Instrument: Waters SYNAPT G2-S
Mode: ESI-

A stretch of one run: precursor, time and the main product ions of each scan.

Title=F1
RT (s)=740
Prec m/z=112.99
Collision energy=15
mass;int
58.59;68
59.14;100
99.93;73

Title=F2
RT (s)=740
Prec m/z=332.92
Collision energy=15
mass;int
69.13;58
99.64;35
112.99;100
114.19;35
122.05;28
132.02;28
142.99;68
158.50;37
167.04;42
168.04;40
178.93;51
191.03;65
199.85;26
281.15;28
299.05;25
315.98;86

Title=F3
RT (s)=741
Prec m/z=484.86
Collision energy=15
mass;int
100.93;8
109.06;6
109.99;7
112.99;100
129.23;6
144.92;5
159.83;5
166.01;4
167.03;10
180.97;5
248.96;10
281.25;17
288.73;8
320.11;5
351.25;4
389.65;4
444.17;5

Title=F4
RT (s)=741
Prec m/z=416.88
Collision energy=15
mass;int
73.03;5
95.81;6
96.51;8
109.37;8
112.99;57
113.06;9
128.04;8
137.28;7
137.52;10
154.97;18
187.02;6
213.08;8
252.78;9
259.11;5
260.23;14
281.24;100
281.46;14
282.25;7
283.26;10
298.27;23
316.36;17
320.35;10
344.13;7
349.24;15
374.24;5
376.04;19
417.24;8

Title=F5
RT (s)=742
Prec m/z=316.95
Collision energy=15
mass;int
50.97;22
61.17;24
62.20;29
63.01;42
66.60;28
76.80;43
77.58;24
83.34;26
90.60;70
93.23;42
96.90;45
97.08;36
105.85;29
106.97;38
112.99;100
132.19;23
133.25;38
137.03;33
153.62;29
156.89;31
158.99;22
162.95;40
169.25;24
171.28;26
178.47;33
190.20;24
197.00;27
204.31;23
205.32;23
206.99;22
216.82;28
240.15;29
256.10;22
273.85;51
291.82;25
295.31;23

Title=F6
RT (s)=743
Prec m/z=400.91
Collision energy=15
mass;int
50.48;41
51.51;38
69.28;26
79.16;29
80.13;24
104.19;100
112.98;95
112.99;43
113.72;28
116.93;31
164.03;48
178.00;33
184.98;34
220.03;53
256.25;28
256.99;79
257.00;36
260.25;28
272.18;40
277.02;34
283.99;31
344.13;40

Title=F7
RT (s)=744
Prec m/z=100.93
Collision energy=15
mass;int
65.81;77
71.02;67
73.10;47
83.93;100
100.94;64

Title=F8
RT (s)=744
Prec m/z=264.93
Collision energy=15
mass;int
80.10;38
106.04;38
116.93;38
124.31;100
131.29;85
134.01;53
137.01;40
140.04;53
157.00;73
165.09;70
167.12;53
178.06;45
195.07;43
220.08;48
221.94;75
237.06;48
265.14;38

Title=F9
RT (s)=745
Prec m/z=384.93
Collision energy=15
mass;int
97.52;21
99.08;33
111.27;24
112.98;23
130.96;39
139.43;62
162.91;100
181.02;31
186.15;22
204.90;31
213.13;23
216.99;17
290.70;31
321.21;19
322.19;27
339.19;22
385.17;16

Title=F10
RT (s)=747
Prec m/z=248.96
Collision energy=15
mass;int
53.92;46
55.73;79
58.01;75
60.02;79
70.25;65
73.80;63
80.73;93
81.17;61
86.22;61
93.04;39
93.52;96
94.99;51
96.15;79
99.95;53
105.07;68
123.28;60
143.18;39
149.22;67
154.10;82
154.89;44
162.59;56
164.18;54
167.03;53
170.35;95
170.73;61
175.31;70
179.85;68
190.08;46
192.25;89
192.63;75
199.98;70
206.16;68
209.57;58
220.86;42
231.06;100
237.21;51

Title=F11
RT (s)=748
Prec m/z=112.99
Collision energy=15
mass;int
53.60;51
54.35;47
62.67;100
82.22;39
99.92;60

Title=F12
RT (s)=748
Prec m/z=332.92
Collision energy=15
mass;int
50.59;35
62.97;35
72.79;51
78.62;40
99.92;33
112.99;100
116.93;47
119.06;37
129.98;88
132.94;44
153.78;40
176.77;86
180.03;44
183.01;56
224.04;37
254.60;79
265.05;42
267.11;35
314.00;70

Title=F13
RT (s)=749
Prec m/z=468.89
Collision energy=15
mass;int
73.41;9
112.99;100
113.07;12
114.38;5
123.08;6
133.46;8
178.05;5
181.97;6
204.90;8
205.07;15
205.84;6
206.90;29
210.26;8
216.00;7
220.09;7
222.73;5
248.96;35
251.01;9
258.98;10
272.89;5
310.40;5
346.04;9
390.56;21
433.19;9
469.28;10

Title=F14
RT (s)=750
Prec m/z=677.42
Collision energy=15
mass;int
104.95;3
112.98;5
157.01;4
180.97;2
187.06;3
238.93;3
248.96;2
274.88;2
274.98;2
277.07;2
325.18;2
332.92;2
375.16;3
376.34;2
391.77;2
407.63;2
409.31;4
410.31;5
430.99;3
432.93;2
471.26;43
472.26;3
472.27;6
473.26;2
474.27;3
561.56;4
564.44;5
580.26;2
677.43;100
677.45;6

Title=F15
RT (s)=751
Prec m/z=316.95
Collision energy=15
mass;int
53.71;52
60.99;44
63.12;74
72.48;44
73.93;65
76.86;97
80.14;47
90.97;44
94.29;89
99.90;65
107.27;44
108.60;56
109.18;42
109.90;77
110.56;44
112.98;97
112.99;63
127.00;65
135.80;86
136.30;100
137.98;44
142.00;50
157.82;71
161.94;55
170.48;56
173.57;73
176.01;45
176.88;59
181.49;61
187.95;44
194.00;68
202.20;53
240.75;61
245.46;88
255.11;56
300.08;68

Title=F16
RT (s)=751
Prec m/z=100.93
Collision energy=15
mass;int
60.99;50
62.93;83
63.99;53
68.80;97
75.31;50
78.84;80
98.91;100
100.93;93
100.93;83

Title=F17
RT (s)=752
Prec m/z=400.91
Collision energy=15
mass;int
112.98;60
112.99;29
180.98;100
191.82;36
196.02;31
206.89;48
214.66;26
242.61;24
274.88;45
282.11;40
355.19;29
369.40;67
376.14;57
399.30;55

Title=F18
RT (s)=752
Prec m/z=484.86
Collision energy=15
mass;int
64.26;5
100.93;14
112.99;100
129.97;5
138.91;7
201.98;4
206.90;4
213.04;7
248.96;5
260.05;5
274.88;7
281.25;5
417.23;5
439.38;7

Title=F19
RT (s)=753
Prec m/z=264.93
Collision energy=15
mass;int
63.10;33
70.15;36
95.95;44
99.93;73
139.11;51
165.98;80
213.61;33
220.11;58
225.09;31
237.94;100
265.15;56

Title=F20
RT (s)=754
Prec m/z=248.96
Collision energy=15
mass;int
51.79;34
54.99;60
58.57;36
60.28;49
64.78;91
70.09;29
72.74;31
78.44;33
81.36;42
84.01;20
84.67;47
92.50;49
95.02;18
104.58;69
107.03;26
110.44;35
116.93;100
121.05;23
124.05;19
134.51;46
149.08;29
154.17;25
159.16;22
163.04;54
166.01;32
174.06;24
183.79;29
183.95;18
188.48;33
190.32;32
207.07;21
209.81;20
210.73;52
226.71;64
227.12;21
240.24;24

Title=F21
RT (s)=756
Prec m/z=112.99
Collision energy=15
mass;int
50.44;87
56.11;44
99.93;55
108.15;100

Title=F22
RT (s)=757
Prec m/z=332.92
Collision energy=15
mass;int
64.47;7
97.95;100
100.22;10
112.99;8
116.03;15
116.93;13
118.93;16
124.05;9
136.29;9
144.92;19
172.99;13
208.25;11
229.00;8
248.95;9
271.17;10
286.95;11
289.14;10
304.24;9
307.14;23
319.02;27
324.83;7
333.01;15
333.12;15

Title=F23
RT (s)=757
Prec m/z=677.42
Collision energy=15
mass;int
112.98;3
206.89;4
212.34;2
218.95;2
234.89;2
238.93;3
240.93;5
246.98;2
256.08;2
307.18;2
309.19;2
329.11;4
374.90;2
401.00;2
409.31;3
409.38;1
410.31;2
471.26;35
472.27;12
473.27;2
475.19;2
506.77;2
526.84;2
527.18;2
528.84;1
529.36;2
530.97;2
533.36;2
546.08;1
600.99;2
614.88;2
617.00;2
632.46;1
677.39;4
677.42;100

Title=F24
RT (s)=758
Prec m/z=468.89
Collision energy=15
mass;int
56.39;17
85.31;18
92.24;13
92.80;12
102.96;13
112.98;46
112.99;100
128.04;22
165.05;28
180.97;15
200.17;22
205.00;15
233.04;17
240.99;24
246.02;9
248.96;24
258.97;7
317.84;10
338.19;9
407.02;13
469.20;10

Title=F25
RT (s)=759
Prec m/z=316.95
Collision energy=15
mass;int
65.37;37
73.87;47
74.69;55
85.53;31
97.01;30
105.20;29
110.21;34
112.98;38
122.89;26
137.20;36
138.73;31
141.24;41
144.56;30
162.89;27
167.05;36
178.31;34
190.02;26
195.06;45
200.55;55
200.97;29
202.03;26
205.45;30
218.50;46
220.28;34
227.01;36
237.30;35
238.05;31
255.96;33
275.94;28
276.08;26
278.08;44
280.60;100
292.32;25
305.25;28
305.62;29
313.05;63

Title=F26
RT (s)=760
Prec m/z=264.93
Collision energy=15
mass;int
60.45;30
63.07;28
67.13;22
67.17;18
114.03;20
136.02;23
143.10;21
147.01;28
159.03;23
165.98;30
166.95;26
173.99;37
181.06;19
223.98;19
234.08;15
236.08;22
237.94;23
244.07;15
246.59;30
252.60;24
265.15;100

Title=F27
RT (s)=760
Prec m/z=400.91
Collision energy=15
mass;int
91.45;34
112.99;97
117.05;19
124.57;26
128.04;60
151.30;19
153.09;18
154.02;25
180.97;60
190.95;22
199.73;26
205.07;42
206.90;43
208.90;32
224.04;19
224.96;19
229.31;31
234.92;52
250.71;62
252.08;100
269.92;19
324.08;42
355.09;31
358.94;35
378.77;38

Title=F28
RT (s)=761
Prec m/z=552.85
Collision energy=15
mass;int
51.63;6
102.93;9
112.99;100
113.99;6
130.28;6
138.91;6
145.92;7
163.02;5
180.97;59
189.05;5
222.84;8
230.90;5
248.96;9
249.12;5
250.96;5
253.05;5
281.24;7
304.90;8
316.95;6
325.19;8
328.99;7
494.55;5
506.30;8

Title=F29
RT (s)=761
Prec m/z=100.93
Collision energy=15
mass;int
83.93;100
85.93;55
100.93;27
100.93;46

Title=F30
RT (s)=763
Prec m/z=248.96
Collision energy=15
mass;int
50.42;55
50.93;33
55.08;49
57.27;49
57.73;60
68.53;47
76.85;62
78.08;35
83.18;56
88.96;34
93.92;79
103.03;54
115.12;66
118.43;64
126.09;37
129.54;85
132.57;51
136.95;34
139.51;56
151.85;37
153.95;35
154.14;36
163.60;54
168.02;56
171.02;37
175.30;47
177.91;36
186.52;46
192.07;81
196.72;75
209.19;35
211.30;100
221.07;40
226.93;53
232.47;49
238.00;45

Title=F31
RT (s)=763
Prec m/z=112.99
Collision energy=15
mass;int
65.04;64
65.06;100
109.94;45

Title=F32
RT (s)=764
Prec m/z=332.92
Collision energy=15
mass;int
95.58;19
112.98;100
113.99;14
132.33;24
135.08;22
173.47;15
194.06;11
199.08;22
199.10;13
246.05;27
267.08;22
291.10;37
294.13;12
314.87;13

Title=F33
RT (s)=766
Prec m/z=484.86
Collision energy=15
mass;int
51.77;9
60.28;8
66.22;10
81.32;6
82.14;10
85.10;19
85.40;4
91.86;7
100.93;6
101.93;9
111.01;18
112.99;100
113.99;6
144.92;6
176.89;9
180.97;9
196.94;8
207.97;5
248.96;7
249.96;13
267.10;11
267.12;6
274.89;11
283.26;30
287.97;8
294.43;9
316.94;9
349.20;10
455.35;9

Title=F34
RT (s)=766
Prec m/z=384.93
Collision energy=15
mass;int
92.04;21
105.38;15
107.03;33
110.90;19
112.98;24
112.99;100
113.27;20
151.66;19
163.10;14
175.04;43
197.00;72
209.75;37
248.96;22
257.00;29
302.00;22
318.08;15
339.20;22
385.05;40

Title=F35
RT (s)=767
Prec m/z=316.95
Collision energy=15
mass;int
50.99;53
53.43;55
55.34;54
70.60;68
70.98;42
72.71;74
82.51;97
86.30;66
95.75;61
97.02;51
109.22;78
118.10;100
119.45;61
126.36;55
126.71;61
128.89;62
135.97;53
139.06;46
139.96;47
161.53;70
171.76;67
175.89;39
182.16;49
187.89;75
190.05;43
192.16;53
195.61;62
199.90;97
211.61;61
221.87;54
233.16;47
234.88;86
244.16;38
274.22;47
282.27;87
310.66;75

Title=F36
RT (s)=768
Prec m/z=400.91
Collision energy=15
mass;int
79.66;19
96.21;13
97.07;14
107.52;19
112.99;100
113.99;37
136.90;10
164.93;21
165.59;12
180.97;39
206.90;26
212.15;14
213.99;13
222.04;12
248.96;37
267.09;10
333.13;12
337.20;12
349.24;14

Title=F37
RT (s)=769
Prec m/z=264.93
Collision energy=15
mass;int
73.86;24
108.02;28
129.05;40
168.16;39
171.06;49
176.96;44
180.28;35
181.03;27
182.03;35
190.62;21
195.04;25
237.26;36
241.14;35
244.99;39
252.03;67
265.01;20
265.04;20
265.11;31
265.15;100

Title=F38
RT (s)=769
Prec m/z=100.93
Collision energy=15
mass;int
64.26;49
66.01;20
66.69;20
83.93;20
100.93;100

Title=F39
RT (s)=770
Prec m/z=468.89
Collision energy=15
mass;int
89.95;10
112.99;100
126.17;4
129.97;5
173.07;8
180.98;12
184.34;8
194.17;6
214.93;7
236.01;4
248.96;26
267.02;5
267.06;4
285.00;6
313.06;7
342.06;5
372.05;5
378.17;6
451.20;11
469.27;6

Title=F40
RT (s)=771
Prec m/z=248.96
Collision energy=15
mass;int
51.92;49
52.05;59
53.53;51
56.40;81
60.12;91
61.60;50
62.83;53
68.16;82
71.02;40
78.50;59
82.99;57
92.88;65
94.05;72
94.42;69
94.79;54
99.92;59
102.11;40
113.41;68
142.92;68
146.67;51
150.33;93
154.05;100
158.01;41
162.48;50
166.05;44
173.65;49
173.89;57
173.94;54
175.96;82
185.02;53
188.11;81
189.58;51
208.04;60
237.92;44
243.30;46
248.62;49
